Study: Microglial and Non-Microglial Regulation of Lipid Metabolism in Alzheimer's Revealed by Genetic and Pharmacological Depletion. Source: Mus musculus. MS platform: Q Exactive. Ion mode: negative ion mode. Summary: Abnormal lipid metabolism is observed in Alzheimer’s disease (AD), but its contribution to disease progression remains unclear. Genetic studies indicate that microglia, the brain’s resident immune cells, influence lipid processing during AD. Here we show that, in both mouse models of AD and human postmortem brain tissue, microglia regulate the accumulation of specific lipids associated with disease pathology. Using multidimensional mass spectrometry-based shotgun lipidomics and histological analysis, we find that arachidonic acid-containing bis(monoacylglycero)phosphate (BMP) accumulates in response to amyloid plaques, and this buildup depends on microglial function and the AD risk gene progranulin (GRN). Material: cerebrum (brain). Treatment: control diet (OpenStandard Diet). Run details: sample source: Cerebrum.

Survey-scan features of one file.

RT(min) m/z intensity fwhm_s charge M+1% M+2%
2.35 782.495 4.5e4 4 - - -
2.35 979.130 4.5e4 2 - - -
2.35 604.313 4.5e4 4 - - -
2.35 808.568 4.4e4 6 - - -
2.35 739.507 4.4e4 8 - - -
2.35 721.499 4.4e4 4 - - -
2.35 751.544 4.2e4 2 - - -
2.35 650.941 4.1e4 7 - - -
2.35 659.548 3.9e4 4 - - -
2.35 861.592 3.8e4 5 - - -
2.35 722.511 3.8e4 3 - - -
2.35 870.944 3.8e4 8 - - -
2.35 651.947 3.8e4 3 - - -
2.35 678.464 3.7e4 7 - - -
2.35 719.467 3.7e4 4 - - -
2.35 692.444 3.7e4 4 - - -
2.35 601.950 3.7e4 2 - - -
2.35 585.311 3.6e4 6 - - -
2.35 566.952 3.6e4 9 - - -
2.35 876.621 3.6e4 2 - - -
2.35 836.577 3.6e4 7 - - -
2.35 770.951 3.4e4 7 - - -
2.35 840.933 3.4e4 2 - - -
2.35 893.931 3.4e4 8 - - -
2.35 818.838 3.4e4 2 - - -
2.35 917.925 3.3e4 3 - - -
2.35 950.921 3.3e4 5 - - -
2.35 778.573 3.2e4 7 - - -
2.35 742.442 3.2e4 5 - - -
2.35 876.586 3.2e4 9 - - -
2.35 645.911 3.0e4 4 - - -
2.35 827.941 3.0e4 2 - - -
2.35 672.878 3.0e4 5 - - -
2.35 809.612 2.9e4 20 - - -
2.35 785.700 2.9e4 5 - - -
2.35 617.329 2.7e4 2 - - -
2.35 807.931 2.7e4 7 - - -
2.35 901.527 2.6e4 3 - - -
2.35 719.398 2.5e4 5 - - -
2.35 938.831 2.5e4 6 - - -
2.35 605.455 2.3e4 3 - - -
2.35 600.944 4.3e4 7 - - -
2.35 585.451 3.7e4 6 - - -
2.37 983.917 3.1e4 5 - - -
2.37 613.952 3.0e4 8 - - -
2.37 711.902 2.7e4 6 - - -
2.37 578.913 2.1e4 9 - - -
2.38 626.949 1.5e5 3 - - -
2.38 767.540 1.3e5 2 1 25 -
2.38 828.459 1.3e5 3 1 28 -
2.38 941.921 1.2e5 3 - - -
2.38 643.445 1.2e5 7 - - -
2.38 863.563 1.1e5 3 - - -
2.38 691.944 1.1e5 4 - - -
2.38 808.512 1.0e5 3 1 77 -
2.38 584.950 1.0e5 3 - - -
2.38 681.441 1.0e5 2 - - -
2.38 608.951 9.9e4 8 2 48 -
2.38 748.986 9.3e4 3 2 109 -
2.38 826.432 8.2e4 3 - - -
2.38 790.937 8.0e4 7 - - -
2.38 566.441 7.7e4 3 - - -
2.38 879.499 7.6e4 2 - - -
2.38 742.386 7.5e4 3 - - -
2.38 797.532 7.5e4 3 1 80 -
2.38 741.941 7.5e4 3 - - -
2.38 717.939 7.4e4 3 - - -
2.38 974.919 7.3e4 3 - - -
2.38 806.496 7.2e4 3 - - -
2.38 590.950 7.2e4 8 - - -
2.38 676.441 7.2e4 4 - - -
2.38 782.433 7.2e4 3 - - -
2.38 859.427 7.1e4 3 2 115 -
2.38 726.542 7.0e4 3 1 64 -
2.38 959.421 6.8e4 4 2 81 -
2.38 760.485 6.7e4 4 2 128 -
2.38 860.940 6.6e4 3 - - -
2.38 759.465 6.5e4 4 - - -
2.38 774.936 6.2e4 3 - - -
2.38 890.930 6.1e4 3 - - -
2.38 773.492 6.1e4 3 - - -
2.38 859.471 6.0e4 3 - - -
2.38 800.931 5.9e4 9 - - -
2.38 850.927 5.8e4 4 - - -
2.38 663.422 5.5e4 3 - - -
2.38 957.921 5.3e4 3 - - -
2.38 868.949 5.2e4 4 - - -
2.38 776.939 5.1e4 3 - - -
2.38 575.955 5.1e4 7 - - -
2.38 856.928 5.1e4 4 - - -
2.38 893.428 4.9e4 8 - - -
2.38 800.542 4.9e4 13 - - -
2.38 665.438 4.8e4 3 - - -
2.38 680.954 4.6e4 4 - - -
2.38 857.929 4.6e4 3 - - -
2.38 684.943 4.5e4 16 - - -
2.38 700.938 4.5e4 3 - - -
2.38 943.426 4.5e4 6 - - -
2.38 553.279 4.4e4 6 - - -
2.38 889.481 4.1e4 6 - - -
2.38 728.558 4.1e4 5 - - -
2.38 844.605 3.9e4 7 - - -
2.38 854.495 3.8e4 3 - - -
2.38 733.414 3.8e4 4 - - -
2.38 642.494 3.4e4 6 - - -
2.38 639.461 3.3e4 5 - - -
2.38 855.500 3.3e4 3 - - -
2.38 628.909 3.2e4 6 - - -
2.38 974.553 3.1e4 3 - - -
2.38 740.940 3.0e4 10 - - -
2.38 674.943 3.0e4 4 - - -
2.38 733.484 2.8e4 7 - - -
2.38 584.416 2.7e4 2 - - -
2.38 846.526 2.7e4 3 - - -
2.38 568.450 2.6e4 4 - - -
2.38 911.889 2.6e4 3 - - -
2.39 746.511 1.4e5 3 - - -
2.39 758.932 1.4e5 3 - - -
2.39 916.850 1.4e5 3 - - -
2.39 762.507 1.3e5 3 1 64 -
2.39 906.632 1.3e5 3 1 57 -
2.39 643.382 1.3e5 3 - - -
2.39 750.543 1.3e5 3 - - -
2.39 558.954 1.2e5 8 - - -
2.39 904.617 1.2e5 3 - - -
2.39 881.516 1.2e5 3 - - -
2.39 943.539 1.2e5 3 1 52 -
2.39 736.484 1.2e5 3 2 88 -
2.39 749.478 1.1e5 3 - - -
2.39 743.440 1.1e5 3 - - -
2.39 776.435 1.1e5 3 - - -
2.39 660.447 1.1e5 3 - - -
2.39 708.436 1.1e5 3 2 101 -
2.39 891.922 1.1e5 3 - - -
2.39 593.449 1.1e5 3 - - -
2.39 859.522 1.0e5 3 - - -
2.39 693.445 1.0e5 3 - - -
2.39 976.422 1.0e5 3 - - -
2.39 690.943 1.0e5 8 - - -
2.39 804.516 1.0e5 3 1 49 -
2.39 641.947 9.9e4 3 - - -
2.39 973.782 9.8e4 3 1 69 -
2.39 801.403 9.7e4 3 - - -
2.39 724.986 9.7e4 10 2 61 -
2.39 812.542 9.4e4 3 - - -
2.39 667.943 9.3e4 3 - - -
2.39 926.425 9.3e4 7 - - -
2.39 791.937 9.1e4 8 - - -
2.39 793.436 9.0e4 3 - - -
2.39 737.994 8.9e4 3 2 139 -
2.39 874.929 8.8e4 3 - - -
2.39 598.359 8.7e4 3 - - -
2.39 580.962 8.5e4 7 - - -
2.39 876.429 8.4e4 3 2 80 -
2.39 862.605 8.3e4 3 - - -
2.39 773.531 8.2e4 6 1 42 -
2.39 726.438 8.2e4 3 2 107 -
2.39 817.578 8.2e4 4 - - -
2.39 772.527 8.2e4 3 - - -
2.39 587.319 8.0e4 3 - - -
2.39 841.930 7.9e4 3 - - -
2.39 747.978 7.9e4 7 - - -
2.39 886.604 7.9e4 3 1 65 -
2.39 909.424 7.4e4 3 2 92 -
2.39 992.417 7.1e4 4 1 89 -
2.39 650.402 7.0e4 3 - - -
2.39 833.552 6.8e4 3 - - -
2.39 727.001 6.8e4 5 1 68 -
2.39 924.924 6.7e4 3 - - -
2.39 564.534 6.6e4 5 - - -
2.39 689.395 6.6e4 3 - - -
2.39 703.300 6.5e4 3 - - -
2.39 709.369 6.2e4 3 - - -
2.39 972.832 6.1e4 7 - - -
2.39 830.533 5.9e4 3 - - -
2.39 934.942 5.9e4 3 - - -
2.39 817.933 5.8e4 6 - - -
2.39 815.562 5.6e4 3 - - -
2.39 913.529 5.6e4 3 - - -
2.39 842.588 5.6e4 3 - - -
2.39 850.549 5.6e4 7 - - -
2.39 557.309 5.5e4 3 - - -
2.39 956.921 5.4e4 7 - - -
2.39 684.540 5.4e4 3 - - -
2.39 759.432 5.3e4 4 - - -
2.39 883.925 5.2e4 6 - - -
2.39 686.856 5.1e4 4 - - -
2.39 734.939 5.1e4 6 - - -
2.39 835.585 5.1e4 4 - - -
2.39 627.451 5.0e4 3 - - -
2.39 907.925 4.9e4 8 - - -
2.39 722.512 4.9e4 3 - - -
2.39 809.551 4.9e4 4 - - -
2.39 861.548 4.9e4 4 - - -
2.39 990.922 4.8e4 3 - - -
2.39 994.881 4.7e4 3 - - -
2.39 802.559 4.7e4 4 - - -
2.39 683.499 4.7e4 3 - - -
2.39 785.551 4.7e4 4 - - -
2.39 577.453 4.6e4 9 - - -
